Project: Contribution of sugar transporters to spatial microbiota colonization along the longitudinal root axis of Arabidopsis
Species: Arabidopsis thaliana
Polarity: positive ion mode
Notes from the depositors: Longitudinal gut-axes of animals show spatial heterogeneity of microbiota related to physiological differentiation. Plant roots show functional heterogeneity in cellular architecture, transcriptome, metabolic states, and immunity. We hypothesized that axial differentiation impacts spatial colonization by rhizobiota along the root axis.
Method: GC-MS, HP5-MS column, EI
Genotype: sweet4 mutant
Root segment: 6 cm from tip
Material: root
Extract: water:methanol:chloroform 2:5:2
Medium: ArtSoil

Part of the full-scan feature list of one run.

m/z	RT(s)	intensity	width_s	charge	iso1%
97.1	1023	4.5e4	2	-	-
83.1	1023	4.5e4	2	-	-
95.1	1023	3.7e4	2	-	-
159.1	1023	3.4e4	2	1	16
98.1	1023	3.3e4	2	-	-
81.1	1023	3.1e4	2	-	-
143.0	1023	2.8e4	2	-	-
134.0	1023	2.7e4	2	-	-
71.1	1023	2.6e4	2	-	-
111.1	1023	2.4e4	2	-	-
341.3	1023	9.5e5	2	1	29
356.3	1023	1.3e5	2	1	28
313.3	1023	6.2e4	2	1	29
297.3	1023	5.1e4	2	1	26
116.1	1023	4.1e4	2	-	-
257.2	1023	3.7e4	2	1	25
187.1	1023	3.6e4	2	-	-
185.1	1023	3.6e4	2	1	19
202.1	1024	4.6e4	2	1	22
299.1	1026	6.3e4	2	-	-
227.0	1026	5.6e4	2	1	20
315.1	1026	4.2e4	2	1	26
211.0	1026	3.6e4	2	1	16
100.1	1027	3.3e4	1	-	-
115.1	1027	2.5e4	1	-	-
414.2	1027	4.8e5	2	1	35
242.1	1027	1.4e5	2	-	-
156.1	1027	8.1e4	2	1	19
183.1	1027	6.8e4	1	1	21
325.1	1027	6.6e4	2	1	34
128.1	1027	6.5e4	1	-	-
243.1	1027	4.6e4	3	-	-
300.1	1027	3.1e4	3	1	34
333.1	1032	7.9e4	2	-	-
103.1	1032	4.1e4	2	-	-
334.1	1032	3.1e4	2	-	-
335.2	1034	3.7e4	2	1	26
221.0	1034	2.9e4	2	1	20
223.0	1034	2.8e4	1	1	19
239.1	1034	2.5e4	2	1	17
73.1	1037	2.0e5	2	1	9
355.1	1037	2.3e5	2	1	35
429.1	1037	2.3e5	2	1	43
221.1	1037	1.7e5	2	1	24
281.1	1037	1.3e5	2	1	28
207.0	1037	7.5e4	2	1	20
431.1	1037	7.3e4	2	1	30
341.0	1037	5.3e4	2	1	34
295.1	1037	4.5e4	2	1	31
267.0	1037	2.6e4	2	1	25
401.0	1037	2.5e4	2	1	38
415.1	1037	2.5e4	2	1	41
218.1	1043	4.4e4	2	1	21
217.1	1075	2.4e4	3	-	-
73.1	1075	8.1e4	2	1	10
299.1	1075	5.9e4	2	1	26
387.2	1075	4.6e4	2	1	33
73.1	1094	2.6e5	2	1	9
221.1	1094	2.4e5	2	1	24
355.1	1094	2.3e5	2	1	36
281.0	1094	2.2e5	2	1	28
429.1	1094	2.2e5	2	1	42
207.0	1094	1.1e5	2	1	21
503.2	1094	9.8e4	2	1	52
341.0	1094	7.1e4	2	1	33
295.1	1094	6.6e4	2	1	34
505.2	1094	3.8e4	1	1	35
415.0	1094	3.5e4	2	1	40
267.0	1094	3.2e4	2	1	28
401.0	1094	2.8e4	2	-	-
149.1	1094	2.7e4	2	1	11
369.1	1094	2.7e4	2	1	39
327.0	1094	2.4e4	2	1	29
205.1	1094	2.5e4	2	-	-
191.1	1095	3.7e4	2	1	20
217.1	1095	3.2e4	3	1	26
318.1	1113	5.2e4	2	1	33
315.1	1113	3.6e4	2	1	28
299.1	1113	3.3e4	2	1	26
217.1	1113	2.5e4	4	-	-
204.1	1137	2.7e4	2	-	-
204.1	1140	3.7e4	2	-	-
149.0	1146	5.0e4	2	1	11
361.2	1146	6.7e4	2	1	35
217.1	1146	4.6e4	2	-	-
172.1	1146	3.5e4	1	1	20
355.1	1148	3.8e5	2	1	36
147.1	1148	3.1e5	3	1	16
221.1	1148	2.9e5	2	1	23
73.1	1148	2.5e5	2	1	9
281.0	1148	2.4e5	2	1	29
429.1	1148	1.8e5	2	1	43
207.0	1148	1.2e5	2	1	21
295.1	1148	8.4e4	2	1	31
341.0	1148	7.3e4	2	1	32
431.1	1148	5.3e4	2	1	30
267.0	1148	3.9e4	2	1	26
369.1	1148	3.6e4	2	1	37
415.1	1148	3.6e4	2	1	40
401.0	1148	3.2e4	2	1	37
